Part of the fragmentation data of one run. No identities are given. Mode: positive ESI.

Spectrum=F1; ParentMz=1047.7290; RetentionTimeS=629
m/z,Height
226.9514,12.66
294.9439,1.76
337.1085,2.12
362.9275,5.51
430.9204,2.67
566.8950,2.58
914.8504,1.90
980.6647,1.81
995.1885,1.85
1017.6853,3.57
1018.1682,1.81
1019.1946,2.49
1023.7177,6.92
1024.2303,1.85
1024.7064,4.29
1025.1973,2.76
1044.2262,4.16
1044.7344,2.76
1045.1709,1.81
1045.2318,2.31
1045.7589,3.07
1047.7134,100.00

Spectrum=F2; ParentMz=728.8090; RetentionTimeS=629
m/z,Height
181.9454,4.20
226.9525,9.18
632.4449,4.12
685.4363,100.00
686.4429,53.17
687.4445,16.72
704.4822,5.92
705.1298,4.54
705.4634,26.07
705.7167,4.54
705.7997,30.20
706.1476,30.54
706.4894,55.22
706.8181,18.18
707.1465,10.29
707.4910,5.23
724.8342,6.60
725.1475,7.20
725.4858,18.96
725.6083,6.09
725.8323,5.32
726.6045,4.63

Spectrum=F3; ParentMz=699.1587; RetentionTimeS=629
m/z,Height
81.0314,9.80
87.0463,25.71
117.0902,10.24
158.9642,18.08
226.9527,100.00
247.8339,14.82
311.2999,12.20
362.9315,23.10
369.9055,8.28
409.2679,14.16
430.9142,60.55
475.2771,9.37
560.0502,8.28
560.5226,12.63
566.8818,12.42
618.5062,8.50
676.8054,10.02
695.4730,23.32
695.7346,21.79
696.4805,33.33
697.4703,8.28
697.5760,13.29

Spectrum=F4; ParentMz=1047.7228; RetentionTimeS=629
m/z,Height
87.0441,3.53
158.9644,3.04
186.1248,2.93
226.9518,9.45
362.9284,2.17
430.9233,3.26
498.8923,2.01
706.8246,2.44
907.8233,1.90
935.3394,1.95
966.8455,2.17
1018.6859,2.71
1023.6930,3.48
1024.2195,7.49
1024.7048,3.04
1044.2214,5.70
1044.7291,6.79
1045.0088,2.06
1045.2596,6.62
1045.4928,2.66
1045.7374,4.45
1047.7234,100.00

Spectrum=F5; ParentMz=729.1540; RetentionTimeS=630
m/z,Height
226.9519,11.32
331.1815,3.19
333.2033,3.64
619.3970,3.42
685.4373,100.00
685.7309,3.49
686.4371,41.99
687.4384,9.72
704.9594,3.19
705.4641,8.96
705.8017,14.12
706.1492,36.45
706.4863,35.08
706.8228,27.95
707.1547,15.19
707.5010,3.57
709.9818,3.27
722.6720,3.42
725.6364,4.71
725.8317,6.68
726.6130,7.37
727.4735,26.81

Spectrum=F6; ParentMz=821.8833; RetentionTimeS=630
m/z,Height
158.9648,11.43
221.1462,9.76
226.8979,11.66
226.9504,40.71
273.1703,9.76
312.9914,12.62
362.9202,10.71
397.2953,17.85
399.3087,29.77
430.9064,13.81
515.8852,10.24
685.4510,14.76
740.9119,10.95
779.4678,9.76
785.5475,18.80
802.8809,54.76
803.2180,63.58
803.5557,34.52
803.8679,18.57
803.9087,23.32
819.6434,17.62
821.8882,100.00

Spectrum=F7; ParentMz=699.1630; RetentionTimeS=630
m/z,Height
90.9782,11.96
158.9623,15.36
226.9519,100.00
294.9377,10.18
311.2974,9.82
337.0997,8.22
362.9290,20.00
380.2549,8.04
409.2668,7.68
430.9114,40.53
458.3039,10.89
498.9088,15.17
559.5165,11.96
560.4961,10.89
676.4523,13.57
680.7169,8.39
695.2603,10.18
695.4789,24.28
696.2390,8.57
696.4750,16.08
697.4802,10.00
697.6049,7.86

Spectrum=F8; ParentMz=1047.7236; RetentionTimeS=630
m/z,Height
81.8756,2.45
87.0455,3.46
216.9233,1.78
218.9187,2.02
226.9571,10.66
362.9289,3.27
559.8951,2.31
634.8815,1.92
745.8964,1.68
879.8573,1.73
980.6920,2.11
1017.6917,3.36
1018.1954,4.32
1023.7106,2.07
1024.6947,3.51
1044.2308,2.64
1044.7396,2.79
1045.2552,4.23
1045.6873,1.97
1045.7495,2.55
1045.8145,2.79
1047.7194,100.00

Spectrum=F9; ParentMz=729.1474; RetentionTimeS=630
m/z,Height
200.9560,4.33
226.9503,5.39
430.9158,4.15
685.4361,100.00
685.6117,4.15
686.4391,77.73
687.4465,19.52
688.4550,3.98
705.4662,12.55
705.8068,15.10
706.1470,47.71
706.4856,49.29
706.8183,18.73
707.1653,20.76
707.3861,6.89
725.4949,11.22
725.6060,6.54
725.8280,9.45
726.1704,7.15
727.0337,4.06
727.4768,40.89
727.5614,4.68

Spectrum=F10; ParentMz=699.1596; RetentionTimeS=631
m/z,Height
90.9781,11.93
158.9664,7.90
175.1294,6.75
226.9527,100.00
227.9590,7.62
311.2878,6.61
362.9249,16.09
363.2298,5.75
389.2552,6.03
430.9116,43.38
431.9073,6.61
438.2646,7.04
457.2808,6.03
487.3201,6.18
496.3234,7.18
498.9070,9.63
559.5192,10.92
566.8842,7.90
643.1367,7.47
695.6024,7.18
695.9890,10.49
696.4705,8.04

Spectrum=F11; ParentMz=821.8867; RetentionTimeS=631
m/z,Height
90.9780,9.34
226.9517,34.99
399.3113,13.92
430.9171,9.34
498.8893,11.53
685.4586,9.94
724.3484,7.75
735.8297,7.75
785.5164,18.09
802.8824,64.21
803.2274,94.63
803.5574,30.81
803.8900,24.26
804.2241,14.71
804.8959,9.14
812.7559,8.55
818.7241,7.75
819.5848,10.53
819.6560,16.89
819.9152,10.34
820.2415,11.53
821.8882,100.00

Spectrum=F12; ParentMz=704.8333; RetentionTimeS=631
m/z,Height
87.0430,16.17
117.0962,8.09
158.9637,18.30
162.9976,9.28
226.9512,100.00
362.9215,26.66
365.1327,22.02
430.8767,9.15
430.9122,71.09
498.8930,16.44
499.9027,6.90
566.8747,13.93
663.1224,8.22
669.4379,10.21
670.4563,7.16
700.5995,6.90

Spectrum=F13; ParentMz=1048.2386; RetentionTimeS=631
m/z,Height
200.1189,2.96
200.9510,5.67
206.1385,3.39
216.9243,4.15
226.9519,22.87
250.1557,2.88
362.9269,4.91
365.1425,3.05
430.9044,7.03
469.9156,2.88
471.3103,3.05
676.4694,3.13
960.6602,3.22
995.6898,3.72
1012.3864,2.88
1017.6919,4.32
1024.7000,4.57
1038.8654,3.56
1046.4347,4.06
1046.5934,6.52
1046.7086,71.88
1048.2285,100.00

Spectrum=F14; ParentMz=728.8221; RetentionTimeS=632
m/z,Height
226.9549,15.86
335.2195,7.02
685.3431,4.13
685.4431,100.00
686.4362,37.33
687.4434,9.25
705.8041,13.38
706.1493,30.54
706.4867,50.78
706.8243,31.30
707.1435,13.79
707.4910,6.27
707.8240,5.53
724.8264,5.37
725.1291,5.53
725.1539,5.94
725.4991,13.87
725.5978,7.51
725.8324,9.17
726.1741,6.69
726.4996,7.02
726.8917,4.29

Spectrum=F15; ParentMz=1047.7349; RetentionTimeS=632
m/z,Height
158.9626,4.03
198.1223,2.23
216.0665,1.99
226.9516,12.54
227.9542,2.11
261.1706,3.16
362.9258,2.11
430.9177,2.92
431.9233,3.29
566.9174,2.55
596.3713,2.05
634.8843,1.92
747.5685,2.23
770.8486,1.99
1005.2163,1.99
1024.2111,2.17
1024.6888,3.79
1024.8431,2.42
1043.5580,2.73
1044.7308,2.23
1045.7450,3.66
1047.7281,100.00

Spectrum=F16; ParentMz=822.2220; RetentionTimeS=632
m/z,Height
158.9654,11.47
213.1060,10.06
226.9461,12.07
362.9376,10.06
379.3217,8.45
399.3011,14.69
685.4312,10.06
706.4882,9.06
711.2468,8.45
770.1814,8.25
785.5237,11.67
802.5184,9.86
802.8862,67.19
803.2253,62.16
803.5604,32.00
803.8921,46.87
806.2100,11.07
806.5569,10.66
819.6392,15.89
819.8930,8.25
820.5599,20.72
822.2246,100.00

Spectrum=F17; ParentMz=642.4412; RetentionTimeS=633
m/z,Height
132.9894,10.40
158.9616,19.87
226.9618,16.82
283.2769,8.26
284.2738,16.82
298.9713,13.76
336.9152,12.54
358.9390,11.01
435.9512,11.62
611.8915,12.23
622.1821,10.40
638.7643,10.40
639.4088,10.40
639.4370,9.17
639.8794,9.17
640.4114,100.00
640.5135,13.45
640.6154,18.65
640.6633,15.60
640.8219,8.56
640.9144,66.65
642.4431,94.82

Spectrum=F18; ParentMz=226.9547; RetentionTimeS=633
m/z,Height
90.9768,100.00
97.1023,3.15
158.9644,39.45

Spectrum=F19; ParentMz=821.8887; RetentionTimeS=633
m/z,Height
226.9535,15.67
397.2863,6.55
399.3143,26.64
475.2812,6.55
501.3392,6.24
538.3644,6.39
685.4405,14.92
785.5146,10.05
802.8928,46.28
803.2247,49.48
803.5582,36.08
803.8759,11.88
803.9831,7.91
804.2084,6.39
805.7606,7.00
806.8785,10.05
817.6689,7.46
818.6714,14.61
818.8973,6.55
819.6744,14.15
820.2282,7.61
821.8882,100.00

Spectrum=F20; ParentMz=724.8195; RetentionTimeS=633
m/z,Height
215.1586,4.26
226.9441,3.81
524.8284,3.81
685.3370,3.37
685.4355,100.00
686.4389,28.42
687.4439,3.52
705.4589,3.37
705.8125,5.61
706.1462,26.39
706.4869,37.48
706.8147,14.66
707.1576,5.39
707.4865,3.44
709.7493,4.34
716.6490,3.44
718.9136,3.44
721.5024,10.02
721.5989,3.67
721.6293,4.19
722.5056,3.96
724.8189,7.78

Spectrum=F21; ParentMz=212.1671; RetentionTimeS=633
m/z,Height
84.0870,3.86
129.9266,3.03
130.0863,100.00
131.0903,3.86
212.1653,43.04

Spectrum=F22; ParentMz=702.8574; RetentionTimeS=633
m/z,Height
87.0446,15.10
90.9770,9.97
99.0822,8.46
158.9642,37.01
226.9524,100.00
227.9533,9.22
267.1728,12.24
294.9342,13.15
362.9262,17.82
365.1285,16.16
380.2503,8.15
390.2546,9.82
409.2698,20.69
430.9119,59.23
496.8316,8.15
498.9005,12.38
566.8853,26.59
679.4609,9.22
698.9595,11.63
699.4668,35.21
699.6052,8.31
699.9866,29.61

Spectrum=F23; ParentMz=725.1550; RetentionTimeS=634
m/z,Height
158.9634,4.63
226.9545,7.24
319.2231,4.38
341.9878,3.87
362.9316,4.04
439.1979,5.22
685.1191,7.07
685.4346,100.00
686.4386,37.38
687.4434,8.17
705.4760,6.31
706.1458,34.67
706.4819,37.04
706.8201,26.10
707.1540,10.35
721.4814,6.40
721.6061,9.09
722.4021,5.14
723.4992,4.54
723.5373,4.80
723.5922,4.97
725.1513,36.87

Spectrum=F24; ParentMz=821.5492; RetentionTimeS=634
m/z,Height
81.0316,6.81
90.9770,7.80
158.9633,14.61
226.9512,24.82
321.3318,7.66
397.2891,7.52
399.3100,22.27
685.4366,7.52
786.0217,5.53
802.8409,10.64
802.8909,39.28
803.2247,57.47
803.5540,22.41
803.8119,5.67
803.9000,19.15
806.5452,6.81
817.6495,7.80
818.6111,6.52
819.6174,7.94
819.6960,9.64
819.9749,6.95
821.5548,100.00

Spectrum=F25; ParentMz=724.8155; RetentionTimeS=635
m/z,Height
158.9606,5.10
226.9523,6.38
252.8759,3.12
314.9804,3.19
315.1949,3.26
365.1389,3.33
420.8788,3.26
685.3494,4.55
685.4369,100.00
686.4415,31.79
687.4365,7.14
705.8194,5.23
706.1505,40.89
706.4847,49.19
706.8207,34.18
707.1511,7.61
707.4899,4.62
721.5123,11.82
721.5817,4.82
722.5150,7.14
722.6257,3.87
724.8222,41.72

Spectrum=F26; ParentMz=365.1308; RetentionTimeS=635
m/z,Height
83.0836,3.32
90.9769,75.14
106.9637,4.08
158.9642,87.40
159.9602,3.83
162.9895,6.63
226.9523,100.00
227.9429,4.34
230.9838,3.19
243.1014,6.00
249.0719,3.83
298.9717,4.59
335.9914,4.47
362.8300,3.83
363.1739,3.44
363.1987,3.70
363.2469,13.01
363.2802,7.53

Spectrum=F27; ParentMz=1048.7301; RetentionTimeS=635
m/z,Height
90.9796,4.67
118.9872,3.50
158.9621,5.30
223.1573,4.24
226.9501,18.77
338.1088,4.03
362.9334,11.45
365.1526,4.88
545.3607,3.50
679.5024,4.35
850.8714,3.71
975.7891,3.61
1018.1600,3.39
1024.2203,4.03
1044.7507,5.30
1045.7743,8.59
1046.4183,3.92
1046.7097,30.54
1046.8352,3.50
1047.1213,6.68
1047.2026,43.90
1048.7317,100.00

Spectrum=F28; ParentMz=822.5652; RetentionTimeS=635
m/z,Height
158.9129,9.17
158.9643,11.30
226.9534,48.18
362.9225,9.81
399.3117,12.58
667.3112,10.45
785.5120,12.36
786.8611,8.74
791.5224,8.53
802.8818,53.72
803.2150,71.65
803.5458,33.91
803.8900,29.86
804.2073,11.30
818.7090,8.53
819.9634,10.23
820.1098,10.87
820.2200,10.02
820.5539,42.64
820.7245,8.96
821.0492,14.28
822.5604,100.00

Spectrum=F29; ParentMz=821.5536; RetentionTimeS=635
m/z,Height
158.9649,6.44
178.0162,7.51
226.9482,8.94
322.2368,6.62
379.3086,8.94
386.1609,7.15
398.2917,7.34
399.3019,17.71
430.9121,8.59
559.5457,6.62
685.4386,12.70
706.8193,11.09
785.5303,10.55
802.5433,6.62
802.8892,62.26
803.2264,53.12
803.5460,21.29
818.6275,8.23
818.6876,12.88
819.6351,7.15
819.6821,11.63
821.5503,100.00

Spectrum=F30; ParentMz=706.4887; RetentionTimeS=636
m/z,Height
158.9660,1.57
226.9513,6.83
267.1768,1.42
298.9704,0.98
313.1966,0.85
362.9254,1.84
365.1357,4.80
366.1472,0.80
409.2675,1.44
430.9180,5.25
431.9111,1.04
498.8964,0.87
669.4384,0.84
669.9398,0.82
686.4550,0.94
703.5954,1.08
704.4708,3.07
704.6228,1.28
704.8071,0.85
704.8424,1.46
704.9726,3.02
706.4850,100.00

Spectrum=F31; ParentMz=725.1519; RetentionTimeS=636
m/z,Height
87.0450,4.76
158.9660,4.55
216.9220,5.18
226.9523,12.17
230.9792,4.76
504.3084,6.56
685.3575,6.46
685.4326,100.00
686.4355,30.79
687.4337,9.52
705.4763,9.42
705.8005,8.89
706.1484,34.91
706.4852,45.39
706.6448,5.29
706.8173,23.49
721.5108,6.46
722.5096,5.71
723.4894,8.25
723.5617,5.40
723.6094,13.65
725.1532,66.80

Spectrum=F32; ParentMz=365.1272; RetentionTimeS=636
m/z,Height
90.9772,100.00
101.0676,3.09
129.9877,6.98
152.1129,3.62
153.0291,3.09
158.9630,86.72
159.9681,6.98
161.0193,5.64
162.9912,3.76
163.0328,4.57
172.0446,3.49
226.9510,87.25
227.9563,7.92
228.9510,6.18
231.0641,4.43
243.0750,4.97
243.1010,11.81
270.8911,4.43
298.9810,4.97
363.1685,3.22
363.2376,9.13

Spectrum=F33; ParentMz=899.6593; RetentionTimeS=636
m/z,Height
158.9617,6.07
216.9223,6.19
226.9511,19.42
230.9877,4.13
312.9937,4.13
488.8282,4.00
498.9047,5.46
559.5173,17.60
560.5249,12.74
587.5638,5.70
791.8150,4.00
819.8611,4.00
835.6624,6.19
860.5682,4.00
861.2751,5.10
862.1250,6.07
878.5821,4.13
880.5793,4.37
881.2404,4.86
895.6917,5.34
897.7397,12.26
899.6489,100.00

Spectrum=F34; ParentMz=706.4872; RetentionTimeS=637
m/z,Height
99.0824,0.92
158.9644,2.05
226.9521,11.66
248.1626,0.98
294.9380,1.12
305.8735,0.87
362.9295,2.39
365.1349,5.59
430.9137,6.60
498.9046,0.83
566.8959,1.64
686.1213,0.85
686.8038,1.48
703.6043,1.89
704.4901,2.36
704.6093,1.65
704.6672,1.19
704.8335,1.87
704.9760,1.27
706.4859,100.00

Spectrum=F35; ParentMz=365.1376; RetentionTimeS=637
m/z,Height
90.9764,11.59
158.9645,11.46
159.9647,0.69
160.9941,0.63
162.9621,0.74
226.8920,0.88
226.9509,11.15
228.9620,0.53
243.0999,1.43
244.0993,0.50
257.2284,0.65
259.8906,0.59
347.2655,0.53
353.8725,0.72
363.1654,0.53
363.2415,1.77
365.1359,100.00

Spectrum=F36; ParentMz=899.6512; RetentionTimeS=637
m/z,Height
87.0501,3.71
158.9630,4.14
226.9532,25.51
392.8850,3.71
430.9120,6.76
498.9034,3.92
559.5197,16.03
560.5286,4.25
588.5800,5.23
607.8584,3.71
611.4098,3.82
624.8492,4.03
626.8351,4.58
875.9930,4.25
877.2296,5.67
878.5876,4.69
879.0907,6.54
879.6014,3.92
882.0014,4.58
896.7131,3.92
897.7429,10.80
899.6521,100.00

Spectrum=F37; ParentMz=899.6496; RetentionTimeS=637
m/z,Height
90.9767,6.34
226.9504,17.14
257.0786,6.96
272.1020,5.29
362.9321,4.98
365.1385,4.36
430.9099,5.29
559.5117,11.84
560.5239,5.19
566.8814,4.26
587.5452,7.17
815.5530,4.36
879.5698,5.09
879.9238,9.24
880.2562,13.29
885.6066,4.05
895.2343,5.92
896.6215,5.92
896.6965,5.29
897.6776,6.34
897.7455,4.46
899.6534,100.00

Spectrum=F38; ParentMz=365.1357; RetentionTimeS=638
m/z,Height
79.0564,0.79
90.9769,16.69
158.9625,9.01
160.9735,0.79
161.0206,0.56
162.0488,0.56
162.9997,0.82
184.8816,0.82
226.9147,1.30
226.9513,16.77
227.9532,0.99
228.9529,1.52
229.0890,0.96
243.1034,3.19
297.9845,0.51
317.1073,0.54
321.0316,0.56
360.8899,0.99
363.1660,1.69
363.2452,0.93
365.1365,100.00

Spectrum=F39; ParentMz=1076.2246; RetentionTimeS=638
m/z,Height
163.0098,5.60
226.9116,7.00
226.9506,42.15
362.9271,17.89
370.7435,5.60
430.9125,21.00
498.9023,7.77
566.8936,6.22
583.8787,7.77
640.4272,5.60
702.8618,7.16
711.7972,5.60
838.8467,6.69
937.8071,6.07
981.9280,5.60
1047.7185,14.00
1048.2410,8.09
1048.7258,8.09
1053.7438,6.38
1073.4762,6.69
1073.7086,6.38
1076.2317,100.00

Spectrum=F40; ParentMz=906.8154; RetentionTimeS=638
m/z,Height
158.9622,32.03
226.9514,100.00
242.2846,7.86
294.9411,12.38
362.9301,16.92
363.9232,6.80
430.9158,26.44
487.3663,8.91
498.8993,15.26
559.5217,7.40
566.8893,8.46
588.5488,6.95
634.8820,21.14
702.8574,10.27
770.8516,17.98
879.6115,7.10
902.1101,8.61
902.6063,13.60
902.6623,13.44
903.0948,14.36
903.6360,11.93
904.7155,9.97

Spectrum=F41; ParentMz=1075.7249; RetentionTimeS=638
m/z,Height
158.9612,5.82
226.9512,50.54
294.9414,6.37
352.8961,5.96
362.9283,8.03
430.9170,11.36
566.8710,5.12
634.8824,4.43
670.9301,4.71
702.8708,4.85
770.8455,11.08
810.8165,4.43
880.0744,4.99
906.8227,5.54
936.8026,4.43
1047.2118,5.26
1047.7433,5.82
1048.2467,7.06
1052.7173,7.20
1053.2351,6.09
1072.7892,6.79
1075.7302,100.00

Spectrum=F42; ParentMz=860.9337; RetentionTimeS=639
m/z,Height
90.9804,10.97
101.0724,28.06
117.0933,13.55
226.9538,30.65
320.8671,12.26
352.8940,21.62
491.1336,11.29
557.8552,11.93
803.9062,15.81
817.5494,13.22
836.9148,12.26
843.2253,11.62
850.0717,15.81
857.6417,19.04
858.0635,11.93
858.5719,13.22
858.6926,17.42
858.7371,11.93
858.8036,13.55
859.1069,13.22
859.3062,10.97
860.9286,100.00

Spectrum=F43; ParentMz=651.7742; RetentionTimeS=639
m/z,Height
90.9768,3.59
158.9615,3.76
226.9511,14.28
243.9424,3.09
312.9922,7.10
337.0333,4.26
337.1031,100.00
338.1065,17.30
339.1049,5.35
362.9302,4.43
378.8392,3.26
383.1332,3.09
430.9048,3.26
648.0939,4.09
648.4471,9.61
648.5965,3.51
648.7842,3.51
649.4335,10.78
649.5722,23.56
651.7800,14.04

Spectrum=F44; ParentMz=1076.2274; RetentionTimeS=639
m/z,Height
108.0859,2.77
200.9536,2.77
203.1284,3.10
225.9581,2.77
226.9518,23.74
245.1203,2.68
254.9779,2.77
267.9679,2.77
362.9245,9.81
430.9109,5.20
725.4919,3.44
770.8539,5.54
989.1652,2.77
1040.1785,2.94
1048.2106,3.69
1052.7286,2.77
1053.7139,4.11
1054.2126,2.94
1067.2139,2.94
1073.2588,4.03
1073.7537,4.45
1076.2278,100.00

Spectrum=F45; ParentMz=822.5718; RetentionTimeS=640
m/z,Height
158.9663,16.42
226.9493,43.81
397.2967,12.78
399.3110,31.22
400.3154,7.91
716.1465,7.91
763.1450,10.14
785.5125,10.34
802.2032,8.92
802.8920,34.68
803.0360,9.53
803.2127,68.34
803.5599,37.92
803.8969,12.98
811.7322,8.92
819.5214,8.92
819.6670,16.42
820.5726,32.24
820.6574,8.72
820.8740,15.01
821.0599,25.75
822.5670,100.00

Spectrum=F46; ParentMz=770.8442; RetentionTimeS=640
m/z,Height
101.0682,9.39
135.1068,6.06
158.9355,5.19
158.9650,18.18
226.9517,100.00
227.9575,6.92
294.9448,9.52
353.2749,6.68
362.9232,21.01
430.9124,28.30
431.9083,6.68
498.8940,21.01
566.8749,12.12
724.7996,7.04
725.4747,7.04
767.5242,7.67
767.6472,10.75
768.2777,7.04
768.5015,11.37
768.6191,6.68
768.6673,9.02
769.1653,5.32

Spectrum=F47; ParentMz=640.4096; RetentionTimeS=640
m/z,Height
200.9531,16.36
226.9520,55.00
283.2342,21.81
283.2626,63.61
299.3078,12.73
305.1532,14.54
309.2768,15.00
310.2811,23.63
311.2935,30.91
337.0996,18.18
430.9168,19.55
438.2076,18.18
438.2946,16.36
500.9642,14.54
502.9410,19.55
507.3096,13.63
636.5979,27.73
637.5876,86.80
638.1812,16.36
638.4320,26.81
638.6055,49.08
640.4086,100.00

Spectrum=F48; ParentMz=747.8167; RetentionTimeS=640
m/z,Height
158.9628,23.38
200.9543,29.22
226.9534,66.55
336.9250,23.71
681.1479,14.28
706.1537,20.78
706.4791,12.99
709.3799,25.00
720.3274,12.66
724.7430,15.91
724.8251,100.00
725.1501,94.48
725.4878,55.52
725.8194,47.07
726.1446,34.08
726.4850,16.88
744.1658,23.05
744.4950,44.80
744.5667,13.96
744.8423,45.14
745.4417,19.48
745.5856,14.93

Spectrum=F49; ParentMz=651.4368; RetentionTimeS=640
m/z,Height
90.9781,3.55
158.9636,8.34
226.9523,5.86
243.9287,3.38
337.1052,100.00
338.1114,18.82
339.1100,4.29
447.9095,7.35
646.9289,3.05
647.9164,4.29
648.1042,7.76
648.4405,16.93
648.7806,8.67
649.4222,9.00
649.5146,3.14
649.5693,18.08

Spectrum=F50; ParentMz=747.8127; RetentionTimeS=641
m/z,Height
158.9625,12.68
226.9521,23.45
362.9311,20.09
430.9147,15.31
706.1420,9.57
709.3809,18.18
724.8121,100.00
725.1481,86.62
725.4864,42.58
725.8198,55.52
726.1683,28.22
726.5008,22.01
739.8972,14.83
744.1638,23.45
744.3486,9.57
744.4144,14.83
744.4929,24.65
744.8360,31.57
745.1791,22.96
745.5066,12.20
745.5911,28.47
745.6556,10.77

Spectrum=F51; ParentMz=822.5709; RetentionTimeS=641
m/z,Height
141.1501,8.33
226.9498,14.71
289.1670,7.45
329.8136,7.45
389.2520,7.09
397.2930,7.09
399.3130,20.57
573.3657,7.45
685.4227,7.45
786.5411,11.88
802.8787,19.50
803.2211,45.95
803.5668,26.07
818.5705,8.69
819.5601,9.05
819.6619,18.26
820.1603,15.96
820.5602,25.36
820.6283,10.29
820.6685,12.77
821.0524,19.33
822.5602,100.00

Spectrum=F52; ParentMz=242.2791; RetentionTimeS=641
m/z,Height
85.1003,100.00
90.9318,38.80
97.0994,46.26
107.9668,80.59
175.0351,32.84
199.0062,40.29

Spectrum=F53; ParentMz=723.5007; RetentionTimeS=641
m/z,Height
87.0431,12.71
226.9516,20.06
229.1385,9.95
243.9448,10.57
313.1920,12.10
655.0922,7.35
685.4363,100.00
686.4353,37.52
687.4564,10.87
706.1356,16.85
706.4799,11.03
706.7509,7.66
715.5157,8.27
718.9522,8.58
719.5995,10.11
720.4453,7.66
720.4880,11.33
720.5931,7.35
720.6227,9.65
721.5061,29.25
721.6151,7.81
723.5059,17.00

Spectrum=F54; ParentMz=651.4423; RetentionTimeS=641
m/z,Height
90.9753,4.20
158.9633,5.11
226.9535,12.04
287.1297,3.15
337.1041,100.00
338.1084,14.77
362.9388,4.34
365.1444,3.78
447.9045,3.99
648.4325,14.71
648.4748,5.32
649.4481,12.40
649.5773,13.87
651.4412,26.83

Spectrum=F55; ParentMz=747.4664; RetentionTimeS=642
m/z,Height
226.9522,27.34
362.9221,30.44
437.2027,17.99
706.4868,18.69
709.3830,16.61
724.8110,100.00
725.1507,86.87
725.4850,98.63
725.8224,83.06
726.1716,15.92
741.1795,18.33
743.5126,23.18
744.1655,52.93
744.4894,31.15
744.5209,30.44
744.8488,59.52
745.1766,61.57
745.4858,19.73
745.5889,17.99
745.6482,26.64
745.8401,26.64
747.4753,39.11

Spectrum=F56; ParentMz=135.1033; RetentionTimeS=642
m/z,Height
91.0546,4.76
120.0686,2.60
121.0016,4.19
121.0892,23.67
123.9623,7.14
124.0790,2.26
135.1032,100.00

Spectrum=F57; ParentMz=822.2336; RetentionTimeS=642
m/z,Height
158.9633,13.38
226.9528,45.78
297.9401,8.45
399.3113,23.70
447.9109,9.39
487.3312,10.10
725.4821,12.21
735.4957,8.45
786.0063,10.56
787.0422,10.56
788.1505,11.97
797.5425,11.74
802.8873,50.94
803.2296,60.56
803.5671,17.14
803.8918,25.35
818.6672,14.09
819.5962,10.80
819.6720,26.06
819.9190,8.68
820.5666,29.10
822.2388,100.00

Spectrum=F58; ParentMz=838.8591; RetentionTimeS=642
m/z,Height
90.9771,11.41
158.9646,21.67
173.0808,7.18
226.9516,100.00
227.9537,5.38
229.0011,8.07
294.9345,9.74
301.2149,5.77
362.9256,34.11
430.9116,32.81
498.9033,11.66
566.8875,31.79
634.8746,16.66
702.8620,9.23
703.8544,9.48
813.2324,5.77
821.5569,7.82
822.2302,17.31
836.6094,6.79
836.7115,5.90
836.9050,5.90
837.0435,5.77

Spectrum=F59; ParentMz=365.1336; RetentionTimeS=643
m/z,Height
90.9773,13.75
91.9806,1.07
100.9739,0.67
158.9631,13.11
159.9664,1.05
161.0158,0.52
162.0499,0.51
179.0956,0.66
189.1864,0.51
226.9499,12.66
227.9532,0.51
228.9655,0.79
234.2381,0.52
243.0989,1.82
296.6884,0.69
363.2011,0.54
363.2342,1.31
365.1348,100.00

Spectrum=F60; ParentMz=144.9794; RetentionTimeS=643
m/z,Height
121.9660,100.00
131.9602,11.58
144.9819,27.76

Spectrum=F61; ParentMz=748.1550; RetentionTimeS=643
m/z,Height
158.9656,19.32
216.9203,13.07
226.9470,22.45
437.1983,16.20
701.4598,11.36
707.1492,13.92
709.3732,19.03
724.8298,71.58
725.1412,100.00
725.4893,86.08
725.8217,80.42
726.1668,37.21
726.4921,19.03
726.8293,17.33
744.0998,19.60
744.1512,12.50
744.5060,21.30
744.6198,19.89
744.8308,43.75
745.1733,18.75
745.6210,14.49
746.5827,11.93

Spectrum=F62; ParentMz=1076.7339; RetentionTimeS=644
m/z,Height
158.9595,9.03
226.9506,79.03
294.9413,5.56
298.9706,5.56
362.9192,8.34
362.9421,6.94
430.9091,11.81
480.2898,4.72
498.9069,6.39
625.5212,4.58
770.8511,5.97
873.7165,4.58
1053.2172,11.81
1053.7112,5.56
1058.6157,4.58
1072.7739,4.58
1072.8247,4.86
1073.2246,5.97
1073.2697,5.83
1073.7378,5.83
1074.1605,4.72
1076.7294,100.00

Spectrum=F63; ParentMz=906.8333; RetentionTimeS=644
m/z,Height
158.9662,27.81
226.9115,7.87
226.9511,100.00
294.9342,12.06
298.9650,7.52
362.9245,51.22
430.9139,29.20
560.5167,11.19
566.8868,19.75
588.5515,9.79
634.8730,25.00
702.8766,14.16
770.8541,13.28
872.5438,10.31
879.5767,7.87
880.6002,15.38
902.6166,19.41
903.1203,16.78
903.6189,15.38
903.6787,24.12
904.1387,8.74
904.7112,13.46

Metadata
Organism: Homo sapiens
Instrument: maXis
Study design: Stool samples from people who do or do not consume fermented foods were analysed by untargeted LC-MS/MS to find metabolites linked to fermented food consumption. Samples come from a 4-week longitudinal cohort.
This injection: material: feces
Dataset: Danone fermentation study
